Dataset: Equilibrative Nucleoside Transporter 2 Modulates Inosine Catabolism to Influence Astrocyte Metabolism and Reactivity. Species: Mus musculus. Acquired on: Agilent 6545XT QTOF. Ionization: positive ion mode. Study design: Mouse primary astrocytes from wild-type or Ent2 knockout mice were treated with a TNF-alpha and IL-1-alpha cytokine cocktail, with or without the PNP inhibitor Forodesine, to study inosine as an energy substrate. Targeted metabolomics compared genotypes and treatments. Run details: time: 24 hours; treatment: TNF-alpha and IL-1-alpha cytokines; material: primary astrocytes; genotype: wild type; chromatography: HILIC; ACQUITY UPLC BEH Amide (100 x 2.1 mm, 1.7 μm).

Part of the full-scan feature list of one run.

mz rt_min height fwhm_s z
562.928 3.91 2.5e3 3 -
480.924 3.91 2.1e3 3 -
570.915 3.91 1.9e3 3 -
136.940 3.91 2.4e4 5 1
316.919 3.91 3.9e3 4 -
488.912 3.91 1.5e3 4 -
586.889 3.91 1.5e3 3 -
144.927 3.92 1.9e4 5 -
324.907 3.92 5.3e3 4 -
234.917 3.92 1.5e3 4 -
78.956 3.92 1.5e3 6 -
162.899 3.94 2.6e3 11 -
160.901 3.95 3.1e4 9 -
94.930 3.95 4.3e3 8 -
222.987 3.96 4.1e3 3 -
207.014 3.96 3.0e3 3 -
176.875 3.97 1.6e4 11 -
178.873 3.97 3.2e3 13 -
84.045 4.02 2.7e3 7 -
146.118 4.03 8.6e3 6 1
87.044 4.04 2.0e3 6 -
160.133 4.10 6.7e3 7 1
230.922 4.14 1.7e3 6 -
258.111 4.15 1.1e6 5 1
296.067 4.15 4.6e5 6 1
104.107 4.15 1.4e5 5 1
280.092 4.15 1.2e5 6 1
553.168 4.15 3.7e4 3 1
236.993 4.15 2.6e4 6 1
184.073 4.15 2.4e4 5 1
221.018 4.15 1.7e4 6 1
125.000 4.15 1.2e4 5 1
537.194 4.15 1.1e4 3 1
515.212 4.15 8.0e3 3 1
166.063 4.15 5.0e3 4 -
810.269 4.15 1.4e3 3 -
86.096 4.16 2.6e4 6 1
284.106 4.16 3.2e3 4 -
400.039 4.16 2.9e3 5 1
362.083 4.16 2.9e3 5 1
98.984 4.16 1.5e3 5 -
442.086 4.16 1.5e3 5 -
369.212 4.25 3.9e3 8 1
538.108 4.26 2.0e3 4 1
357.212 4.28 4.9e3 9 -
127.123 4.34 8.9e3 75 -
85.085 4.36 2.4e3 83 -
139.123 4.43 4.8e3 84 -
129.139 4.44 1.8e4 74 -
112.112 4.44 6.9e3 74 -
423.099 4.48 1.8e4 3 1
461.054 4.48 3.7e3 3 1
421.084 4.49 5.2e4 3 1
459.039 4.49 9.9e3 3 1
443.065 4.49 3.0e3 3 1
148.060 4.52 3.2e3 4 -
56.049 4.52 2.5e3 4 -
85.028 4.52 2.1e3 4 -
84.045 4.53 1.2e5 3 1
102.055 4.53 1.4e4 4 1
130.050 4.53 7.1e3 4 1
245.954 4.53 2.2e3 4 -
261.928 4.53 2.1e3 4 -
223.972 4.53 1.4e3 3 -
84.081 4.56 5.8e4 66 -
176.875 4.58 5.1e3 5 -
231.938 4.63 2.2e3 4 -
247.911 4.64 1.8e3 4 -
110.071 4.69 3.2e3 7 -
156.077 4.69 3.1e3 5 1
227.114 4.70 3.5e3 5 -
98.060 4.70 2.7e3 4 -
160.901 4.72 3.9e3 26 -
261.144 4.76 1.6e3 3 -
110.096 4.76 1.4e3 65 -
141.138 4.97 8.5e3 77 1
98.096 5.00 9.2e3 74 -
348.070 5.01 1.9e4 3 1
136.062 5.02 7.8e3 4 1
198.196 5.02 2.1e3 65 -
203.223 5.06 3.2e3 64 -
608.087 5.09 3.6e3 3 1
646.042 5.09 2.4e3 3 1
204.086 5.09 2.2e3 4 -
664.114 5.12 6.7e3 3 1
215.223 5.15 4.0e4 61 1
146.165 5.15 6.3e3 42 -
228.226 5.15 3.3e3 73 -
158.165 5.19 1.1e4 46 -
89.108 5.20 6.8e3 65 -
72.081 5.20 7.4e3 73 -
115.123 5.20 2.4e3 69 -
98.975 5.20 1.5e3 72 -
489.114 5.24 3.0e4 2 1
527.068 5.24 2.0e3 3 -
511.094 5.24 1.8e3 3 -
114.066 5.25 4.9e3 3 -
249.999 5.25 3.7e3 3 -
170.057 5.25 2.1e3 3 -
212.043 5.25 7.1e4 2 1
90.055 5.25 5.8e3 3 -
423.077 5.25 4.0e3 2 -
132.076 5.25 2.9e3 3 -
231.988 5.25 2.9e3 2 -
123.979 5.25 2.9e3 3 -
216.014 5.25 2.8e3 3 -
122.996 5.25 2.4e3 3 -
195.017 5.25 2.0e3 3 -
152.022 5.25 1.8e3 3 -
136.048 5.25 1.7e3 3 -
258.110 5.25 1.4e3 3 -
526.126 5.26 1.4e4 2 1
564.080 5.26 1.6e3 3 -
160.901 5.30 2.1e3 7 -
176.875 5.30 1.8e3 7 -
146.165 5.31 5.7e3 8 -
203.222 5.31 2.7e3 7 1
399.143 5.33 1.6e4 3 1
250.092 5.33 1.6e3 6 -
137.045 5.34 2.1e4 3 1
387.009 5.34 3.3e3 3 1
227.223 5.37 3.5e4 72 -
98.984 5.45 1.8e3 5 -
428.036 5.48 3.8e4 3 1
136.062 5.48 2.3e3 3 -
465.991 5.48 1.8e3 3 -
112.051 5.50 2.2e3 4 -
142.026 5.56 3.3e3 4 -
179.981 5.57 1.6e3 4 -
340.080 5.59 6.3e3 3 1
728.167 5.66 1.5e4 2 1
262.051 5.73 1.1e5 8 1
202.976 5.73 1.6e3 9 -
166.063 5.74 2.7e4 6 1
286.086 5.74 5.2e3 8 1
146.981 5.74 2.2e3 7 -
62.964 5.74 2.2e3 6 -
184.074 5.74 3.1e6 6 1
86.097 5.74 2.5e5 6 1
125.000 5.74 2.2e5 6 1
98.985 5.74 3.6e4 6 -
104.107 5.74 2.0e4 6 1
80.974 5.74 6.4e3 6 -
367.140 5.75 1.9e5 4 1
206.055 5.75 1.4e4 7 1
427.105 5.75 1.1e4 4 1
71.073 5.75 3.0e3 6 -
184.966 5.75 2.1e3 8 -
222.029 5.76 1.5e4 7 1
340.027 5.79 1.7e3 10 -
205.154 5.80 2.7e3 8 -
215.223 5.84 1.7e3 7 -
158.165 5.85 2.4e3 7 -
529.983 5.90 5.2e3 6 1
508.003 5.91 5.0e4 5 1
567.938 5.92 1.4e3 8 -
545.957 5.93 6.4e3 7 1
247.093 5.94 2.2e3 5 -
119.035 5.96 2.0e3 10 -
136.062 5.97 3.5e4 9 1
444.030 6.04 1.7e3 3 -
146.165 6.10 1.8e3 6 -
175.119 6.13 7.2e4 5 1
116.071 6.13 8.5e3 5 -
130.097 6.13 5.5e3 5 1
158.093 6.13 1.9e3 5 -
184.073 6.15 6.1e4 5 1
262.050 6.15 2.9e3 5 -
125.000 6.15 2.8e3 5 -
482.270 6.15 2.6e3 7 1
484.974 6.16 2.2e3 4 -
613.160 6.17 1.9e5 4 1
651.113 6.18 6.7e3 5 1
635.139 6.19 4.9e3 5 1
189.134 6.22 2.3e3 7 -
139.123 6.25 3.8e3 220 -
483.990 6.35 1.5e3 5 -
112.051 6.40 2.3e3 9 -
375.223 6.46 6.7e3 3 1
523.996 6.49 3.2e3 5 1
130.086 6.50 3.8e3 9 -
189.159 6.52 2.2e4 7 1
260.197 6.64 1.3e4 6 1
242.642 6.65 3.1e3 6 2
484.275 6.65 1.5e3 6 1
127.123 6.68 5.4e3 189 -
115.123 6.69 2.4e3 85 -
141.138 6.70 5.3e3 93 -
218.149 6.74 2.6e3 5 -
215.223 6.75 2.2e4 66 -
227.223 6.77 3.2e4 215 -
158.165 6.79 1.1e4 84 -
144.102 6.86 1.0e5 6 1
84.081 6.86 8.7e4 10 1
161.129 6.86 2.5e4 6 1
72.081 6.87 2.1e4 8 1
228.225 6.87 3.2e3 198 -
112.112 6.93 3.2e3 82 -
118.086 6.98 2.1e3 126 -
246.182 6.99 1.4e5 6 1
